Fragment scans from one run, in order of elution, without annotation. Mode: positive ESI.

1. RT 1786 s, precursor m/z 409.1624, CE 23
82.009	27
106.073	28
169.818	32
221.935	31
409.162	100

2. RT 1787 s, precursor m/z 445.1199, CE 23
71.061	32
144.956	30
161.951	32
266.787	29
359.029	100
424.381	39

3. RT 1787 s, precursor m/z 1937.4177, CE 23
210.087	69
439.603	64
532.269	100
636.540	82
1043.150	76
1274.796	69
1652.192	92

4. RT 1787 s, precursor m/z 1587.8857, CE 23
203.848	84
448.942	75
499.001	84
572.462	73
643.087	72
916.121	78
1216.303	90
1530.109	100

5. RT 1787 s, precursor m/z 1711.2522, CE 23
199.834	83
210.257	79
327.332	81
653.644	84
688.379	85
1508.664	100

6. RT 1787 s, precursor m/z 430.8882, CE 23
51.973	42
64.954	45
69.914	40
91.868	44
99.108	42
135.988	48
309.240	36
361.027	100

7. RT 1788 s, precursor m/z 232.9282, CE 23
73.942	84
88.978	100

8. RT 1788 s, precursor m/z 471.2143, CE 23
72.981	21
75.034	23
110.015	19
202.066	48
250.993	23
258.204	21
336.688	21
471.217	100

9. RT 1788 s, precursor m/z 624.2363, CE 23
68.075	74
111.096	71
153.803	74
168.168	84
284.761	70
295.104	100
403.392	80
539.441	72

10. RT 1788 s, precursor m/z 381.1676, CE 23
77.882	5
134.142	5
297.838	6
381.167	100

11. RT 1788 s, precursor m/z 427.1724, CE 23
51.602	13
52.351	15
52.832	13
61.153	15
86.582	13
107.325	16
114.480	15
125.823	15
142.835	15
163.599	14
191.757	17
200.614	15
202.066	32
208.319	15
338.493	14
427.173	100

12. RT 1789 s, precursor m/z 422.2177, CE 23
53.998	85
59.066	75
67.044	92
88.978	69
139.169	87
224.989	100
270.035	82

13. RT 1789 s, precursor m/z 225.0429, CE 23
52.962	22
114.874	22
205.053	23
225.043	100

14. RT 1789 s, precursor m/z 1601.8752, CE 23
156.736	83
328.906	77
331.811	78
585.165	98
778.156	97
1338.919	100

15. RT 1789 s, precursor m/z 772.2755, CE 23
144.185	77
149.443	79
153.500	100
346.011	82
557.431	84

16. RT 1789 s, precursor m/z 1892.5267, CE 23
154.078	100
167.175	85
175.773	86
178.133	85
446.768	87
670.906	85
712.456	77
780.334	87
1396.277	89
1793.125	92

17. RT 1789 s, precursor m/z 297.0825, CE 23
69.981	87
81.941	84
103.120	86
108.861	100
115.060	84
147.807	77
179.047	86

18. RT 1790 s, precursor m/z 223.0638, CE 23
98.943	15
202.066	25
223.064	100

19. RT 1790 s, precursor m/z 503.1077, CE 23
75.885	25
100.871	23
167.055	40
281.051	29
299.062	100
324.177	22
415.037	72

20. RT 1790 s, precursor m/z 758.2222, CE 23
149.045	8
167.056	10
221.085	12
225.043	9
239.094	23
281.051	32
286.697	4
295.104	12
299.062	100
341.018	8
355.069	41
359.029	33
415.037	41
429.088	64
430.088	6
470.425	5
503.107	60
623.138	5

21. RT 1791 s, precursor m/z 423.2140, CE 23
50.995	7
54.058	7
61.927	8
93.040	8
203.845	7
398.482	8
419.487	8
423.214	100

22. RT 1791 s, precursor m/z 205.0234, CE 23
49.030	13
59.003	9
88.978	11
92.060	10
98.002	11
127.026	10
147.865	10
205.023	100

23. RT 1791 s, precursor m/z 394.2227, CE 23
64.067	90
92.927	99
121.892	97
156.155	88
320.874	96
329.739	99
362.871	100

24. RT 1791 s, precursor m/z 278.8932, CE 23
55.043	51
80.948	45
88.978	58
97.954	52
191.060	52
202.089	100

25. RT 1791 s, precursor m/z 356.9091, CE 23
54.018	100
141.897	95

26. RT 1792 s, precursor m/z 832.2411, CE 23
88.979	10
92.880	9
107.967	11
195.971	8
202.089	18
221.085	16
221.256	9
239.095	15
258.978	9
281.052	19
299.062	32
306.075	9
355.070	100
359.028	11
415.038	10
429.088	19
503.109	10

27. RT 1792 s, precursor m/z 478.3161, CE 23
74.993	92
98.015	84
202.141	84
363.036	100

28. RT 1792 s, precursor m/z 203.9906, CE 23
67.925	15
107.039	15
179.131	13
203.990	100

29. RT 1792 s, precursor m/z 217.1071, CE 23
122.074	19
155.071	26
171.941	30
183.818	23
193.833	19
217.107	100

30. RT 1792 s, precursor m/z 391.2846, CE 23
51.769	84
54.054	72
64.427	80
68.038	84
75.231	82
96.470	100
100.687	83
137.346	78
180.399	85
294.028	96

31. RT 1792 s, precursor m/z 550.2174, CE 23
81.968	90
84.876	91
99.008	100
405.390	87

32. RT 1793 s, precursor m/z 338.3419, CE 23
70.042	58
81.095	47
82.041	47
163.099	44
202.066	100
279.095	54
338.342	93

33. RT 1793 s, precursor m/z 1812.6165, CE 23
150.170	51
202.089	100
301.158	46
346.503	45
392.709	53
421.699	50
467.048	50
654.896	48
658.488	53
901.690	50
987.488	49

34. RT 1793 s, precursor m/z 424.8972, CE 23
168.137	90
212.046	91
214.224	95
247.028	100

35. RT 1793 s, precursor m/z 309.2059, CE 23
50.085	83
52.705	73
53.126	74
57.047	79
89.792	86
90.537	76
112.581	73
133.948	70
172.134	100
296.473	90

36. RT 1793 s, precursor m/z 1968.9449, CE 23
173.339	80
241.407	83
286.192	80
329.068	87
753.005	93
1162.112	100

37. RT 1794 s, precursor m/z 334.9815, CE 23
98.920	46
202.066	88
202.089	100
219.270	43
226.922	44
273.728	47

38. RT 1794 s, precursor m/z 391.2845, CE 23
52.348	91
52.755	82
54.194	95
61.193	100
75.424	99
76.338	92
101.167	83
102.433	97
117.527	94
159.753	92
284.273	93
310.824	99

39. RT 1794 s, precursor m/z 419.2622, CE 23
59.951	93
69.983	100
91.010	86
115.944	98

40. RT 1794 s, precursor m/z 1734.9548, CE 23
240.227	93
328.201	85
393.160	96
606.644	100
1190.770	94

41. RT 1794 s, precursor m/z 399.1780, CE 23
51.979	3
52.154	3
58.750	3
59.585	3
70.936	3
75.488	2
87.214	3
115.336	3
290.674	3
399.178	100

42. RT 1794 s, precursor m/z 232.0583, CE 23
105.039	19
167.212	20
215.146	18
221.898	19
232.058	100

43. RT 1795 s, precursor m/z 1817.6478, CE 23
160.227	61
202.089	100
285.578	50
515.880	54
731.326	65
867.437	73
940.831	58
1465.703	66

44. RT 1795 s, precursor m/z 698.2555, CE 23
93.880	49
118.887	40
197.782	46
239.096	88
246.097	48
265.156	52
267.975	41
295.104	100
369.121	73
376.701	49
429.934	56
429.972	56
487.590	43
581.099	50
598.573	51
628.455	50

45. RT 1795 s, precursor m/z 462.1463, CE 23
65.049	47
81.960	47
107.988	47
202.089	100
265.273	52

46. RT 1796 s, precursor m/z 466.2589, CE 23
115.925	100
138.127	90
175.947	100
198.951	100
329.714	95

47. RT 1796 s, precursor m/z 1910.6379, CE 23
164.744	76
184.679	100
198.378	75
203.052	84
224.000	76
602.001	70
806.457	85
1029.350	76
1128.100	80
1356.507	92
1448.266	73
1780.564	87

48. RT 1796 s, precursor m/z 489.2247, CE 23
78.897	7
95.882	6
219.238	7
311.729	6
489.225	100

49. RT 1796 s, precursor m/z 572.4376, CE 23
91.057	84
94.865	100
94.878	80
165.813	80

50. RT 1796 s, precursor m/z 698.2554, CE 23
78.599	95
102.925	97
107.169	83
119.411	97
243.328	100
318.540	84
363.462	83

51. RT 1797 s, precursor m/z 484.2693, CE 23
56.927	41
85.984	44
149.839	43
361.824	38
424.085	41
484.275	100

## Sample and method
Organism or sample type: Homo sapiens
Mass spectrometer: Thermo Orbitrap Exploris 240
Time: 24 hours post infection
Strain: HFF-hTERT fibroblasts
Material: cultured fibroblast cells
Treatment: mock infection
Run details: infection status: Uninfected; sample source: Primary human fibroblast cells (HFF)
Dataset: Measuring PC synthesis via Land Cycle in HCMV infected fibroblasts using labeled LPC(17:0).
